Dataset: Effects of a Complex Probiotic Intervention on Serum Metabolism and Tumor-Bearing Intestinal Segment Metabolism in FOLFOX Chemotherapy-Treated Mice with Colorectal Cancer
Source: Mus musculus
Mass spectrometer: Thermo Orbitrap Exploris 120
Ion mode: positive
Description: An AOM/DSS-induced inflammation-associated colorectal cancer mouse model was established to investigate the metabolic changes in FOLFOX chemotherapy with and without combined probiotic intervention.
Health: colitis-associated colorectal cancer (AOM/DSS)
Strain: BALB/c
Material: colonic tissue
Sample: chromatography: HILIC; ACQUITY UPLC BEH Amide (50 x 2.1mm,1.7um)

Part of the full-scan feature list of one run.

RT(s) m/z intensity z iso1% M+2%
158 309.053 1.7e5 - - -
158 227.026 1.6e5 - - -
158 280.075 1.6e5 - - -
158 318.077 1.6e5 - - -
158 162.076 1.5e5 - - -
158 418.129 1.5e5 - - -
158 307.122 1.3e5 - - -
159 205.044 1.5e6 - - -
159 236.074 6.8e5 - - -
159 277.101 2.8e5 - - -
159 281.030 2.6e5 - - -
159 570.457 2.0e5 - - -
159 378.137 1.8e5 - - -
159 347.997 1.8e5 - - -
159 353.087 1.7e5 - - -
159 397.271 1.5e5 - - -
159 384.395 1.4e5 - - -
159 236.124 1.3e5 - - -
159 271.969 1.2e5 - - -
159 460.045 1.1e5 - - -
160 148.114 1.2e6 - - -
160 223.084 6.3e5 - - -
160 104.081 6.3e5 - - -
160 328.152 1.9e5 - - -
160 294.144 1.2e5 - - -
161 179.005 8.4e5 - - -
161 104.117 5.1e5 - - -
161 260.197 1.9e5 - - -
161 334.052 1.5e5 - - -
161 399.271 1.1e5 - - -
161 394.062 1.1e5 - - -
161 186.221 1.0e5 - - -
162 247.111 4.3e5 - - -
162 206.077 3.1e5 - - -
162 222.055 1.8e5 - - -
162 209.052 1.8e5 - - -
162 160.045 1.6e5 - - -
162 265.077 1.1e5 - - -
163 276.180 1.6e6 1 13 -
163 158.012 1.2e6 - - -
